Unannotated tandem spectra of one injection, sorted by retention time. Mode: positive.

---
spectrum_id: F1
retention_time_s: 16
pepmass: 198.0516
mz: [85.0289, 97.0288, 111.0704, 128.0228, 133.0411, 145.0435, 151.0403, 154.1355, 180.0907, 181.0961, 187.0343, 198.0504]
ab: [38, 18, 36, 76, 27, 27, 28, 89, 25, 31, 36, 999]

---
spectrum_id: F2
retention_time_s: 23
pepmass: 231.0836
mz: [84.0425, 131.0348, 143.0849, 144.0341, 147.0650, 159.0718, 164.0284, 170.0308, 176.0198, 176.0416, 210.0489, 229.0892, 229.1554, 231.0829]
ab: [18, 20, 19, 21, 23, 17, 19, 17, 19, 58, 19, 44, 30, 999]

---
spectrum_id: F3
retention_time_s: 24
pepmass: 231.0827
mz: [123.9677, 148.0226, 158.1035, 160.0474, 171.0425, 175.0418, 187.0383, 190.9581, 192.9993, 201.0042, 210.0437, 216.0689, 229.1498, 231.0841]
ab: [19, 26, 23, 27, 18, 18, 28, 30, 19, 24, 19, 20, 35, 999]

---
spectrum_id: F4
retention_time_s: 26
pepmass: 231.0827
mz: [127.0398, 175.0374, 176.0411, 185.0392, 190.9956, 200.9749, 209.0040, 212.0777, 213.1722, 214.0579, 215.0624, 221.0215, 229.0846, 231.0851]
ab: [74, 98, 79, 174, 74, 59, 57, 57, 55, 97, 97, 54, 171, 999]

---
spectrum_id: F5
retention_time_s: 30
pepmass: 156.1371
mz: [80.9912, 95.9733, 100.0757, 106.9924, 112.9750, 124.9733, 125.0009, 125.9769, 131.9978, 142.9840, 143.9831, 147.0153, 150.0329, 156.1371]
ab: [107, 132, 132, 210, 66, 145, 206, 116, 107, 293, 103, 103, 132, 999]

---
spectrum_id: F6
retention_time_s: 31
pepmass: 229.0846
mz: [131.0481, 145.1006, 155.0514, 155.0916, 160.0452, 163.9350, 169.0644, 175.0369, 187.0397, 187.0676, 202.0751, 213.0554, 214.0630, 229.0831]
ab: [40, 15, 20, 19, 16, 15, 17, 153, 85, 24, 15, 65, 40, 999]

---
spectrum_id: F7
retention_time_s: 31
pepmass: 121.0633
mz: [78.9715, 96.9779, 96.9938, 115.0024, 121.0652]
ab: [77, 91, 53, 109, 999]

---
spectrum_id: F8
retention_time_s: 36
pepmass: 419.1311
mz: [85.0274, 91.0382, 97.0250, 127.0370, 145.0477, 203.0203, 221.0316, 234.0532, 245.0334, 263.0424, 286.0787, 323.0666, 409.1005, 410.1023]
ab: [459, 107, 110, 150, 496, 370, 139, 81, 90, 197, 568, 98, 999, 153]

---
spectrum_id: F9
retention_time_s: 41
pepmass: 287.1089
mz: [85.0239, 145.9584, 146.0526, 158.1344, 185.0390, 200.0294, 201.0837, 207.0265, 215.9731, 216.9960, 227.9594, 234.9541, 247.0334, 287.1101]
ab: [134, 112, 121, 134, 143, 130, 112, 134, 134, 108, 104, 208, 173, 999]

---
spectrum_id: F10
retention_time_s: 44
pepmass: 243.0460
mz: [131.0526, 161.0327, 170.9663, 172.0517, 178.0619, 186.9350, 189.0558, 201.0576, 213.9360, 216.0129, 221.0658, 229.2255, 237.0197, 243.0470]
ab: [174, 143, 127, 174, 132, 127, 344, 238, 132, 148, 143, 180, 233, 999]

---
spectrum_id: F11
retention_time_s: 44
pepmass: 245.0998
mz: [121.0210, 148.0199, 171.0091, 174.0515, 177.0103, 213.0971, 218.0372, 219.0787, 221.0116, 227.0782, 229.0848, 234.8840, 234.9556, 245.1032]
ab: [68, 122, 91, 150, 94, 81, 71, 81, 68, 84, 101, 124, 66, 999]

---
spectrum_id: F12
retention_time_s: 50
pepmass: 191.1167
mz: [118.0387, 118.0815, 130.0592, 131.0726, 148.0700, 155.0219, 158.0193, 159.0724, 159.9998, 160.0733, 161.0738, 162.0076, 168.0273, 191.1153]
ab: [48, 65, 56, 61, 156, 67, 58, 108, 60, 999, 112, 61, 69, 610]

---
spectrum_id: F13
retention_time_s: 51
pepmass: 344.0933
mz: [124.0411, 138.0527, 139.0560, 163.0759, 182.0423, 184.0501, 189.8700, 228.8669, 243.1673, 259.0998, 266.9550, 300.1741, 322.8495, 344.0969]
ab: [75, 456, 104, 139, 283, 78, 81, 78, 78, 170, 133, 81, 101, 999]

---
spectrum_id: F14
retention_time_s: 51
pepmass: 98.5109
mz: [79.0486, 87.0039, 90.9477, 96.0086]
ab: [363, 999, 272, 931]

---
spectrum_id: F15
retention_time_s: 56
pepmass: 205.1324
mz: [117.0554, 132.0838, 132.9982, 152.0457, 152.9538, 160.0733, 161.0741, 167.0227, 177.0298, 179.0479, 190.0103, 193.0467, 197.0201, 205.1307]
ab: [100, 88, 49, 62, 55, 765, 72, 57, 70, 84, 53, 103, 88, 999]

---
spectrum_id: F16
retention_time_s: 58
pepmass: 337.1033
mz: [147.0305, 151.0359, 160.0644, 198.0517, 206.9977, 214.0363, 238.8684, 243.0555, 283.0656, 287.0999, 288.9533, 294.9055, 312.9247, 337.0995]
ab: [136, 70, 90, 70, 133, 100, 133, 90, 73, 103, 70, 113, 73, 999]

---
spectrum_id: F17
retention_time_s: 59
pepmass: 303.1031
mz: [152.0375, 205.0618, 215.0339, 219.8892, 227.0693, 229.0466, 241.0633, 259.0900, 260.9344, 281.9082, 281.9998, 294.9091, 300.8991, 303.1026]
ab: [88, 85, 88, 85, 94, 91, 141, 213, 91, 94, 88, 91, 157, 999]

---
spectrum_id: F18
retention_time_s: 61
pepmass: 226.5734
mz: [84.9627, 167.0664, 175.0382, 176.9851, 184.9689, 185.9617, 186.9510, 187.0370, 204.0478, 211.0705, 213.0526, 214.0608, 215.0663, 216.9566]
ab: [301, 309, 999, 353, 661, 345, 463, 426, 397, 353, 375, 419, 485, 353]

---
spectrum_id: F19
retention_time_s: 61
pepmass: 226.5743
mz: [129.0502, 143.9610, 148.0177, 159.0138, 163.9639, 175.0401, 182.9412, 184.9709, 184.9942, 186.0497, 187.0375, 198.9544, 201.0958, 202.9488]
ab: [325, 407, 337, 395, 441, 848, 360, 999, 430, 349, 929, 325, 325, 395]

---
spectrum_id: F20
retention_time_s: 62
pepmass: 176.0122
mz: [88.0768, 102.9663, 116.9757, 134.0061, 141.0172, 152.9966, 154.0322, 156.9596, 157.9987, 158.9586, 164.0021, 164.0866, 166.9838, 167.9900]
ab: [302, 267, 256, 325, 360, 348, 302, 523, 999, 279, 337, 348, 256, 302]

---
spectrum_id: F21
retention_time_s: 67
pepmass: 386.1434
mz: [83.0434, 85.0271, 109.0247, 118.0727, 121.0637, 122.0639, 127.0397, 128.0436, 138.0901, 151.0364, 158.9939, 235.9806, 358.2083, 386.1431]
ab: [20, 29, 44, 19, 494, 37, 129, 33, 103, 23, 22, 19, 24, 999]

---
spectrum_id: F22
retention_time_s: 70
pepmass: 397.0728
mz: [97.0283, 105.0319, 109.0266, 121.0637, 122.0644, 127.0380, 152.1062, 187.0583, 215.0169, 314.1544, 356.1664, 389.0378, 397.0721]
ab: [52, 32, 55, 999, 55, 75, 373, 39, 33, 42, 154, 31, 161]

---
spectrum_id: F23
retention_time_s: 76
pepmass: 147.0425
mz: [88.9576, 97.9873, 106.9920, 112.0295, 113.0616, 119.0465, 126.0238, 130.0845, 135.0437, 147.0433]
ab: [32, 34, 39, 37, 51, 260, 37, 24, 79, 999]

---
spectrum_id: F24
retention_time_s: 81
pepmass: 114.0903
mz: [113.0555, 113.9623, 114.0900]
ab: [32, 187, 999]

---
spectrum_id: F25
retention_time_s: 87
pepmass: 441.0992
mz: [122.0673, 145.0480, 166.0349, 177.0542, 236.0657, 247.1084, 275.0553, 311.0357, 366.1097, 367.0902, 439.1665, 439.2112, 439.2414, 441.0931]
ab: [128, 150, 158, 312, 124, 120, 124, 169, 128, 161, 218, 222, 188, 999]

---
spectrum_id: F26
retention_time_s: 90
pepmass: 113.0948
mz: [90.9461, 95.0496, 95.0844, 108.0099, 113.0948]
ab: [88, 62, 122, 81, 999]

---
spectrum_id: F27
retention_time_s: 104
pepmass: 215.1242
mz: [121.0617, 145.0479, 149.0465, 165.0432, 175.0412, 178.0124, 178.9876, 184.0627, 191.0077, 193.0468, 194.0692, 195.0112, 205.0963, 215.1220]
ab: [73, 73, 96, 87, 70, 70, 75, 145, 84, 136, 128, 73, 78, 999]

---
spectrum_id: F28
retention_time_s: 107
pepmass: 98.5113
mz: [88.0068, 95.0111, 96.0075]
ab: [340, 450, 999]

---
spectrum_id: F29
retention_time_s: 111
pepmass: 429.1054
mz: [147.0424, 189.0439, 231.0503, 253.1140, 259.0933, 271.1218, 272.1290, 279.0886, 297.1002, 313.1338, 315.1081, 316.1154, 333.1122, 357.1227]
ab: [101, 101, 92, 238, 89, 583, 230, 140, 289, 90, 999, 105, 144, 133]

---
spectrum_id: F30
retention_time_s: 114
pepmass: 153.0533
mz: [108.0793, 121.0255, 122.0385, 124.0417, 153.0536]
ab: [66, 999, 154, 66, 664]

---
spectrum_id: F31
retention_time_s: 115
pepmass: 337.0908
mz: [115.0528, 123.0766, 140.9837, 164.0195, 177.0524, 181.0386, 185.0409, 235.0544, 239.0532, 251.0845, 273.1131, 293.0728, 314.0398, 322.0733]
ab: [591, 636, 636, 591, 749, 659, 999, 840, 727, 568, 568, 749, 659, 636]

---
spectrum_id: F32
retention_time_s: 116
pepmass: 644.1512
mz: [207.0729, 355.0841, 409.0869, 421.0889, 459.0550, 461.0692, 471.0613, 487.1246, 488.1250, 527.1212, 611.1462, 625.1769, 629.1414, 644.1570]
ab: [285, 364, 267, 244, 414, 262, 433, 258, 267, 391, 364, 295, 999, 617]

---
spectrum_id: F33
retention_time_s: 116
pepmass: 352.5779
mz: [171.0792, 173.1558, 203.0274, 215.0255, 224.0306, 230.0343, 245.0406, 251.0386, 266.0592, 281.0534, 290.0518, 321.0522, 332.0645, 341.0580]
ab: [120, 184, 132, 144, 229, 190, 412, 147, 108, 349, 208, 120, 999, 274]

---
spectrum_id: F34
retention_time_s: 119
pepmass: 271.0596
mz: [120.0793, 166.0849, 188.0717, 202.0542, 202.0820, 206.0768, 220.0663, 230.0805, 238.0693, 240.0493, 252.0867, 253.0889, 264.0532, 271.0569]
ab: [999, 322, 242, 169, 146, 428, 124, 213, 154, 331, 135, 190, 249, 689]

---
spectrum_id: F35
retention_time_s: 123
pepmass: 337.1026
mz: [134.9976, 145.0274, 149.0016, 177.0474, 195.0930, 204.1040, 272.0629, 273.0747, 294.9217, 296.0829, 305.0769, 312.9264, 314.0752, 337.1024]
ab: [74, 76, 91, 154, 74, 84, 158, 117, 84, 145, 104, 80, 106, 999]

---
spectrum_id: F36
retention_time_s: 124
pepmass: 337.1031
mz: [148.0160, 149.0585, 150.0646, 163.0343, 177.0564, 198.0338, 239.0459, 266.0715, 272.0609, 276.9069, 281.0626, 296.0705, 305.0771, 337.1010]
ab: [72, 81, 87, 98, 240, 74, 68, 78, 210, 123, 95, 93, 129, 999]

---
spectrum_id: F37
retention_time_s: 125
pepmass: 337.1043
mz: [111.0051, 177.0507, 195.1164, 237.0002, 244.2277, 263.0604, 285.0624, 293.9811, 294.0688, 294.9198, 316.7863, 325.1103, 335.0781, 337.1030]
ab: [103, 106, 97, 100, 142, 97, 106, 106, 97, 112, 109, 148, 103, 999]

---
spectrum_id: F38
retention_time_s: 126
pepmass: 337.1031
mz: [167.0015, 177.0533, 186.1544, 187.1443, 210.0744, 234.9863, 235.0847, 255.0552, 272.0419, 283.1217, 294.9149, 296.0829, 329.9775, 337.1046]
ab: [105, 288, 87, 99, 105, 142, 105, 96, 114, 99, 127, 93, 158, 999]

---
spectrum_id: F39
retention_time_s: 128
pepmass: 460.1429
mz: [105.0152, 121.0621, 127.0379, 138.0904, 145.0638, 147.0390, 163.0726, 177.0518, 195.0662, 342.1106, 444.2000, 457.1643, 457.2472, 458.2152]
ab: [537, 490, 462, 462, 472, 629, 546, 999, 611, 527, 833, 796, 805, 435]

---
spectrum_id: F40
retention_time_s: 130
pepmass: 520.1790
mz: [145.0254, 149.0590, 177.0543, 178.0573, 179.0728, 189.1248, 207.0645, 231.0573, 283.0926, 355.1205, 373.1242, 374.1298, 517.1676, 517.2262]
ab: [315, 95, 999, 122, 127, 73, 67, 81, 75, 138, 494, 115, 65, 158]

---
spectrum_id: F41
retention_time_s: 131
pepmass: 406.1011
mz: [85.0282, 121.0278, 153.0211, 177.0513, 224.0660, 252.0406, 280.0945, 332.0662, 333.0760, 335.0772, 377.0505, 378.0488, 395.0683, 406.1027]
ab: [153, 100, 102, 137, 93, 160, 104, 97, 158, 104, 145, 97, 133, 999]

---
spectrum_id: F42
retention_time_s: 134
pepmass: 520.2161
mz: [119.0517, 121.0647, 147.0424, 152.1052, 175.0357, 176.0428, 189.0878, 207.0639, 208.0669, 219.1005, 237.1054, 351.1082, 369.1115, 520.2170]
ab: [47, 145, 88, 93, 289, 42, 37, 999, 92, 113, 36, 48, 42, 951]

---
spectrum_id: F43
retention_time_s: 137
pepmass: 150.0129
mz: [77.0404, 104.0094, 105.0334, 108.0178, 123.0391, 128.0574, 132.0027, 137.0166, 145.9967, 150.0126]
ab: [110, 106, 143, 180, 87, 51, 134, 83, 129, 999]

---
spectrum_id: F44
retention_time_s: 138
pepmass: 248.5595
mz: [142.9979, 151.0390, 152.0407, 170.9949, 179.0176, 185.0133, 203.0256, 219.0590, 221.0324, 229.0376, 237.0506, 242.7231, 245.0308, 246.0572]
ab: [72, 999, 87, 69, 91, 88, 314, 90, 205, 114, 489, 63, 71, 539]

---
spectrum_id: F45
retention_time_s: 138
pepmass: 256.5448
mz: [151.0432, 176.9835, 194.0255, 196.0747, 214.0398, 217.0472, 227.0659, 229.0475, 229.0893, 234.9859, 235.1024, 244.0758, 250.9692, 252.9471]
ab: [999, 268, 168, 158, 142, 200, 294, 410, 147, 400, 152, 147, 147, 242]

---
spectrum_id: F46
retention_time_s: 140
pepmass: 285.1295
mz: [179.0275, 181.0503, 190.1401, 203.0227, 221.0345, 227.0914, 252.0551, 252.8086, 261.0208, 261.0600, 262.0581, 263.0464, 264.0669, 285.1294]
ab: [16, 53, 11, 26, 13, 16, 103, 10, 14, 83, 10, 13, 14, 999]

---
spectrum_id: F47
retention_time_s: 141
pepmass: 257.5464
mz: [140.0217, 169.0369, 179.0312, 200.0192, 205.0503, 213.0134, 217.0506, 227.0668, 229.0505, 237.0629, 243.0170, 246.0338, 252.9506, 254.0468]
ab: [318, 364, 308, 308, 392, 364, 532, 719, 999, 327, 504, 961, 373, 420]

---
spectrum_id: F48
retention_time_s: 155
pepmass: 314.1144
mz: [105.0361, 115.0584, 137.0587, 149.0587, 192.0791, 208.0108, 211.0759, 219.0881, 231.0186, 235.0879, 257.0917, 282.0918, 289.0717, 305.0931]
ab: [108, 105, 208, 999, 135, 114, 138, 108, 114, 129, 129, 182, 167, 120]

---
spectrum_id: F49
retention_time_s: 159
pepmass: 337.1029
mz: [145.0309, 177.0542, 179.0634, 185.0654, 186.0065, 207.0190, 207.1297, 261.0597, 284.0199, 289.0627, 294.9235, 304.0801, 315.0824, 337.1033]
ab: [48, 115, 69, 52, 105, 61, 50, 61, 48, 55, 63, 100, 57, 999]

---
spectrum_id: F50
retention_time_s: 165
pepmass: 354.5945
mz: [153.0173, 177.0512, 201.0574, 207.0697, 219.0143, 237.0255, 303.0872, 304.0855, 325.0751, 326.0871, 334.0800, 335.0831, 338.1163, 343.0883]
ab: [349, 399, 316, 183, 291, 234, 805, 190, 999, 266, 496, 223, 198, 931]

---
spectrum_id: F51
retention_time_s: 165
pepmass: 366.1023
mz: [85.0298, 153.0182, 161.0099, 177.0540, 201.0063, 203.0220, 219.0167, 237.0257, 303.0850, 304.0889, 325.0751, 334.0809, 343.0864, 344.0894]
ab: [33, 256, 36, 135, 39, 60, 61, 71, 324, 73, 439, 617, 999, 33]

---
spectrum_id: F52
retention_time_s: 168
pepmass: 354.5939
mz: [153.0177, 177.0529, 201.0529, 203.0262, 237.0245, 267.0622, 277.0863, 290.0544, 303.0879, 325.0751, 325.2823, 334.0842, 337.0925, 343.0899]
ab: [337, 487, 961, 147, 156, 137, 225, 140, 712, 837, 137, 580, 197, 999]

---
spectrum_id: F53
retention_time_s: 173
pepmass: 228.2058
mz: [131.0528, 139.9997, 156.1371, 159.0435, 168.0013, 175.0328, 183.1479, 184.1524, 185.9688, 187.0435, 211.0688, 213.0505, 214.0635, 228.2056]
ab: [163, 182, 550, 167, 177, 564, 999, 459, 215, 210, 215, 258, 163, 320]

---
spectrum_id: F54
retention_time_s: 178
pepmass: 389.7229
mz: [86.0937, 130.0655, 141.1066, 159.0890, 237.1321, 242.1520, 254.1596, 340.2040, 341.2060, 354.1953, 367.0788, 375.7262, 376.2292, 389.7212]
ab: [66, 37, 29, 30, 26, 31, 62, 121, 32, 46, 24, 131, 66, 999]

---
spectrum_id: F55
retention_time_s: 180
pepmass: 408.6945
mz: [93.0700, 167.0690, 171.0840, 177.0532, 187.0282, 193.0476, 272.7990, 273.1254, 299.1449, 379.6724, 380.1779, 399.1059, 400.6765, 408.6945]
ab: [112, 201, 99, 273, 99, 136, 106, 130, 102, 126, 136, 174, 119, 999]

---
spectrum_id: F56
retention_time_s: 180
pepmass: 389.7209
mz: [86.0939, 130.0650, 137.0932, 177.0553, 207.0701, 207.1008, 209.0240, 310.2035, 354.2046, 354.7049, 375.7278, 376.2144, 376.7269, 389.7200]
ab: [67, 41, 35, 42, 36, 47, 37, 41, 83, 57, 87, 38, 37, 999]

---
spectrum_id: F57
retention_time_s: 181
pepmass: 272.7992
mz: [121.0627, 121.1004, 130.0631, 175.1044, 192.0713, 198.0760, 199.0850, 215.0511, 223.0972, 229.1066, 263.1004, 271.1112, 271.1485, 272.7983]
ab: [147, 170, 866, 137, 137, 133, 166, 147, 156, 151, 137, 218, 147, 999]

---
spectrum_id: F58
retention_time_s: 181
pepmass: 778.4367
mz: [167.1171, 195.1116, 212.1407, 237.1331, 244.1129, 306.1957, 309.1915, 334.1859, 480.2393, 492.2729, 577.2881, 594.3421, 761.4038, 778.4373]
ab: [15, 20, 27, 15, 20, 30, 16, 38, 26, 26, 16, 19, 26, 999]

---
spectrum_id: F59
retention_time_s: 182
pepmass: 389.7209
mz: [191.0935, 237.1218, 262.1001, 269.0481, 284.0738, 310.1444, 319.1143, 340.1982, 349.1404, 354.1682, 354.2013, 375.7296, 377.0797, 389.7225]
ab: [82, 91, 87, 80, 87, 117, 110, 138, 117, 84, 112, 108, 187, 999]

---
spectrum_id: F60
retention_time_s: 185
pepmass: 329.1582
mz: [123.0776, 149.0591, 177.0540, 191.0674, 197.1530, 198.1592, 207.1472, 239.0724, 243.1610, 285.1124, 311.1499, 321.1382, 327.1553, 329.1599]
ab: [386, 270, 236, 203, 999, 270, 222, 261, 246, 227, 545, 203, 994, 806]

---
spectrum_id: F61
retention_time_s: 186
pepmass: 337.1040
mz: [118.0834, 119.0546, 121.0536, 147.0334, 210.9572, 228.7517, 247.0668, 266.0241, 266.0941, 294.9108, 295.0546, 312.9342, 335.1081, 337.1024]
ab: [69, 89, 69, 72, 109, 111, 69, 79, 87, 106, 89, 114, 69, 999]

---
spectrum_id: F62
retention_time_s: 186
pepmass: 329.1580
mz: [147.0438, 179.1376, 221.0371, 229.0509, 239.0629, 241.0439, 241.0821, 271.0988, 283.0712, 285.1188, 297.1205, 327.0049, 327.1566, 329.1582]
ab: [180, 140, 160, 136, 144, 140, 180, 176, 144, 256, 340, 132, 999, 192]

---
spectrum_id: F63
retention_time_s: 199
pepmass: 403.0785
mz: [105.0345, 167.0722, 237.0001, 317.0620, 318.0660, 319.0667, 321.0494, 330.0692, 355.1275, 358.0744, 363.0621, 371.1038, 401.2043, 403.0821]
ab: [175, 162, 129, 999, 410, 133, 139, 184, 149, 168, 145, 178, 152, 181]

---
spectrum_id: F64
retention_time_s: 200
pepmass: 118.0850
mz: [115.5026, 116.5249, 118.0861]
ab: [164, 75, 999]

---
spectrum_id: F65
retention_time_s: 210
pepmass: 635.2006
mz: [137.0585, 189.0602, 201.0552, 305.0779, 325.1090, 337.1068, 355.1179, 356.1209, 467.1724, 485.1790, 517.1625, 590.1984, 617.1891, 635.1996]
ab: [291, 176, 261, 480, 419, 990, 999, 259, 217, 523, 458, 228, 282, 840]

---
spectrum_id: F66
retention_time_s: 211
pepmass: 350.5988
mz: [98.9732, 143.0049, 177.0066, 201.0540, 203.0195, 263.0519, 272.0627, 281.0697, 292.0732, 307.0962, 315.0803, 323.0697, 324.0866, 325.1077]
ab: [130, 110, 146, 186, 98, 179, 158, 491, 120, 215, 999, 113, 186, 271]

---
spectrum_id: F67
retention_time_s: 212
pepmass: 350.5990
mz: [203.0235, 234.0672, 236.0398, 237.0889, 260.0483, 263.0472, 281.0642, 287.0709, 290.0648, 315.0811, 316.0775, 324.0804, 325.1004, 326.1118]
ab: [177, 156, 149, 156, 149, 166, 152, 174, 237, 999, 159, 205, 634, 188]

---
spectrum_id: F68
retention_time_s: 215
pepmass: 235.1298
mz: [98.9746, 105.0362, 146.9653, 168.9703, 176.0395, 193.9403, 216.9080, 217.1054, 228.9618, 235.1283]
ab: [44, 119, 78, 105, 64, 75, 81, 125, 58, 999]

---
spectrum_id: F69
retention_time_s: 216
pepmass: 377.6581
mz: [271.1283, 277.1163, 296.0895, 328.0896, 346.1500, 354.1509, 354.6568, 355.6532, 356.6586, 363.1557, 368.6540, 369.1498, 370.6765, 377.6581]
ab: [13, 14, 12, 18, 12, 25, 30, 13, 17, 33, 40, 48, 17, 999]

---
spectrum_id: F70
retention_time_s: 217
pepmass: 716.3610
mz: [138.0942, 254.1108, 277.0633, 282.1447, 351.1661, 360.1942, 369.1700, 383.1235, 401.1105, 464.2463, 615.5197, 698.3399, 714.3776, 716.3674]
ab: [101, 133, 99, 192, 280, 91, 125, 96, 117, 88, 99, 157, 293, 999]

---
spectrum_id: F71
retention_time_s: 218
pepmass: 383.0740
mz: [105.0338, 117.0913, 121.0277, 137.0231, 149.9939, 234.0574, 241.0137, 257.1770, 264.0421, 309.1098, 314.0955, 323.9164, 341.1532, 383.0731]
ab: [999, 72, 95, 72, 75, 72, 77, 183, 77, 90, 103, 103, 72, 413]

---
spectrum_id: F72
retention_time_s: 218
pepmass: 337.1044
mz: [93.1238, 161.0540, 167.0706, 175.0748, 179.0110, 264.1267, 273.0474, 276.9082, 286.1523, 294.9171, 308.9044, 324.9574, 330.9741, 337.1023]
ab: [99, 68, 79, 74, 68, 79, 74, 96, 76, 109, 76, 94, 74, 999]

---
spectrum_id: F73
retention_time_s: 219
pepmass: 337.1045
mz: [127.0592, 137.0639, 239.0296, 244.9534, 262.0600, 290.0550, 290.1148, 294.0886, 294.9263, 312.9324, 317.9410, 322.0897, 329.1815, 337.1037]
ab: [49, 111, 57, 38, 52, 58, 61, 45, 52, 77, 49, 41, 49, 999]

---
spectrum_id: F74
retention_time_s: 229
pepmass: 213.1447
mz: [84.9589, 107.0824, 125.9669, 133.9776, 142.9861, 143.9969, 145.0163, 162.0016, 163.9611, 172.9581, 185.0211, 197.1022, 206.9787, 213.1441]
ab: [255, 187, 159, 154, 135, 461, 159, 139, 154, 154, 154, 159, 149, 999]

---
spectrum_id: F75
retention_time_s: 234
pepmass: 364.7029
mz: [86.0956, 87.0983, 120.9155, 136.0775, 167.0804, 185.0887, 189.0119, 197.1390, 224.1024, 260.9462, 284.0986, 308.1597, 321.1535, 339.1672]
ab: [999, 69, 49, 101, 82, 52, 43, 44, 118, 44, 46, 48, 53, 223]

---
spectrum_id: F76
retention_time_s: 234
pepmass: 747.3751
mz: [368.6694, 374.6699, 375.1694, 383.6766, 384.1768, 384.6749, 609.3011, 720.3734, 722.3835, 723.3831, 728.3965, 732.3694, 733.3832, 747.3732]
ab: [67, 145, 58, 999, 448, 120, 56, 76, 184, 57, 40, 157, 67, 570]

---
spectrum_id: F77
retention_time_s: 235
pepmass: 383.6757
mz: [298.1305, 313.1354, 352.1618, 359.6604, 360.6711, 361.1739, 368.6669, 369.1795, 369.6794, 370.1771, 374.6713, 375.1710, 375.6724, 383.6751]
ab: [13, 19, 14, 10, 17, 17, 49, 15, 31, 19, 126, 43, 16, 999]

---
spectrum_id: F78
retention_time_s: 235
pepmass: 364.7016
mz: [86.0957, 87.0990, 136.0717, 177.0549, 221.0916, 259.0840, 268.1124, 272.0943, 293.1240, 308.1542, 309.9357, 327.6954, 335.9944, 354.1615]
ab: [999, 72, 155, 74, 83, 112, 77, 86, 77, 115, 74, 103, 94, 129]

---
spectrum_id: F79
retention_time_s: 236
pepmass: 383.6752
mz: [130.0660, 221.0940, 243.1005, 256.0919, 317.1732, 326.1035, 351.8905, 360.6750, 368.6678, 369.1783, 369.6791, 374.6699, 375.1700, 383.6761]
ab: [25, 18, 20, 19, 28, 20, 19, 25, 68, 22, 27, 127, 66, 999]

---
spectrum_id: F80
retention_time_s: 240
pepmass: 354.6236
mz: [116.9871, 189.0640, 213.0845, 224.0681, 229.0836, 245.0927, 260.0692, 272.0803, 281.0812, 314.2411, 332.1058, 342.9885, 343.1179, 352.1161]
ab: [153, 126, 177, 172, 132, 183, 132, 210, 196, 129, 134, 145, 999, 328]

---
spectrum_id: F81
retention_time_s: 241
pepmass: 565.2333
mz: [161.0938, 179.0839, 318.0919, 329.1757, 331.1621, 337.1028, 359.1612, 413.1922, 445.1832, 451.1773, 469.1815, 487.1952, 505.2030, 529.2126]
ab: [437, 386, 392, 335, 312, 824, 329, 528, 681, 420, 715, 999, 415, 329]

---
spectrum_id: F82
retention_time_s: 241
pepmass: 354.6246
mz: [171.0858, 192.1061, 197.0851, 202.0596, 224.0835, 225.0577, 230.0690, 273.0781, 281.0830, 298.0789, 326.0803, 334.1161, 341.1302, 343.1155]
ab: [164, 164, 195, 173, 186, 208, 160, 164, 324, 519, 199, 203, 199, 999]

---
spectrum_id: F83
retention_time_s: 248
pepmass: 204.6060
mz: [110.9945, 121.0397, 121.0561, 135.0571, 141.0761, 149.0532, 158.0554, 162.0990, 165.0609, 167.0625, 175.0930, 184.0950, 193.0996, 202.1031]
ab: [75, 128, 73, 77, 155, 77, 148, 93, 73, 272, 75, 130, 820, 999]

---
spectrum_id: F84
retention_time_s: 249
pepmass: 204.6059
mz: [95.0787, 106.0737, 120.0523, 125.0155, 129.0394, 132.0433, 147.0642, 148.0616, 167.0591, 175.0763, 178.0571, 184.0927, 193.0986, 202.1048]
ab: [146, 119, 200, 102, 119, 126, 116, 109, 200, 116, 105, 476, 999, 846]

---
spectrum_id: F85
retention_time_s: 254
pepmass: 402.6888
mz: [130.0636, 131.0679, 170.0550, 338.1596, 339.1574, 353.1567, 353.6558, 380.1786, 388.6925, 389.1947, 393.6815, 394.1753, 396.1918, 402.6894]
ab: [82, 10, 10, 18, 17, 21, 10, 6, 36, 8, 7, 7, 7, 999]

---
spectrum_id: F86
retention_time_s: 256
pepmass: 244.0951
mz: [159.0396, 162.9760, 169.0146, 169.0432, 177.0406, 185.0161, 187.0402, 189.0552, 203.0654, 215.0752, 221.0338, 224.0819, 226.1769, 244.0936]
ab: [184, 147, 213, 143, 139, 196, 241, 151, 172, 643, 327, 356, 282, 999]

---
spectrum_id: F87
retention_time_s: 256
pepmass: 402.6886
mz: [130.0431, 130.0634, 324.1730, 331.1675, 338.1643, 339.1505, 344.6654, 349.1575, 350.8984, 353.1457, 375.7398, 393.6810, 400.6880, 402.6895]
ab: [19, 116, 16, 14, 16, 14, 14, 14, 14, 18, 17, 13, 14, 999]

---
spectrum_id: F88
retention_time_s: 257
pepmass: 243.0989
mz: [99.0791, 131.0549, 159.0820, 173.1303, 182.0978, 189.0534, 198.1928, 212.9861, 213.0554, 215.0736, 224.0710, 225.0091, 226.1761, 243.1009]
ab: [92, 133, 95, 114, 118, 179, 126, 126, 156, 141, 103, 107, 416, 999]

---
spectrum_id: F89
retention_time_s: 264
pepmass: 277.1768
mz: [102.9665, 110.9723, 198.9465, 199.9498, 213.9206, 216.9338, 216.9640, 219.0846, 234.9496, 235.0863, 252.9710, 257.9562, 258.9235, 277.1764]
ab: [89, 105, 105, 77, 89, 77, 141, 105, 753, 86, 145, 74, 129, 999]

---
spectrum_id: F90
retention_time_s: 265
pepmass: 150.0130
mz: [88.0092, 105.0321, 126.9893, 141.9556, 150.0118]
ab: [119, 55, 92, 101, 999]

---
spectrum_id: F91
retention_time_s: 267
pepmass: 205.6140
mz: [83.0879, 127.1172, 133.0544, 143.9815, 158.0755, 159.0695, 179.0417, 185.0461, 185.0972, 191.0618, 194.1067, 194.8349, 199.0662, 203.1077]
ab: [72, 84, 116, 82, 79, 82, 116, 98, 251, 82, 813, 95, 75, 999]

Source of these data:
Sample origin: Citrus sinensis
Acquired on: maXis 4G
Preparation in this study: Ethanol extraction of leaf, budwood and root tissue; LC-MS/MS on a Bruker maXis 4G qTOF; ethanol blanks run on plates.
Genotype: rootstock Cleopatra Mandarin
Strain: Temple scion
Setting: orchard grove
Disease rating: 3.5
Extract: ethanol
Material: Budwood
Dataset: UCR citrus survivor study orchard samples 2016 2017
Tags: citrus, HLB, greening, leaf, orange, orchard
